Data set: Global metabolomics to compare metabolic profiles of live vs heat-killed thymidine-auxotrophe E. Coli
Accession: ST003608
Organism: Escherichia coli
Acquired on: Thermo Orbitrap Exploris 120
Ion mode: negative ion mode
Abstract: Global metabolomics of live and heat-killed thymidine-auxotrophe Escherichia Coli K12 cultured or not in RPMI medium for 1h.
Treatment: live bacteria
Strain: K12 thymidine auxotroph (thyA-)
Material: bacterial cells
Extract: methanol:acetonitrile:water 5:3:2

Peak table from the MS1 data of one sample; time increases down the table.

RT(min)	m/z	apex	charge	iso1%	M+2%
3.79	274.888	1.7e5	-	-	-
3.79	458.825	1.7e5	1	42	-
3.79	520.787	1.6e5	1	54	-
3.79	311.856	1.4e5	-	-	-
3.79	314.858	1.3e5	-	-	-
3.79	308.855	1.3e5	-	-	-
3.79	276.884	1.1e5	-	-	-
3.79	534.760	1.1e5	-	-	-
3.79	317.889	7.5e4	-	-	-
3.79	260.834	7.4e4	-	-	-
3.79	271.228	7.0e4	-	-	-
3.79	634.739	7.0e4	-	-	-
3.79	166.891	6.9e4	-	-	-
3.79	594.727	6.3e4	-	-	-
3.80	378.852	7.4e5	1	27	78
3.80	258.918	7.1e5	-	-	-
3.80	240.907	5.9e5	-	-	-
3.80	392.824	5.4e5	1	24	56
3.80	256.922	5.3e5	-	-	-
3.80	376.856	5.2e5	1	23	-
3.80	198.897	4.2e5	-	-	-
3.80	316.889	3.4e5	-	-	-
3.80	237.916	3.1e5	1	16	96
3.80	294.896	3.0e5	-	-	-
3.80	440.814	3.0e5	1	32	-
3.80	212.926	2.8e5	-	-	-
3.80	416.814	2.4e5	1	27	96
3.80	291.903	2.3e5	-	-	-
3.80	518.791	1.9e5	-	-	-
3.80	352.866	1.6e5	-	-	-
3.80	374.860	1.4e5	-	-	-
3.80	582.749	1.4e5	1	41	-
3.80	554.767	1.4e5	-	-	-
3.80	293.899	1.3e5	-	-	-
3.80	516.795	1.2e5	-	-	-
3.80	177.949	1.1e5	-	-	-
3.80	257.922	9.8e4	-	-	-
3.80	234.920	9.8e4	-	-	-
3.80	382.550	9.4e4	-	-	-
3.80	241.907	9.1e4	-	-	-
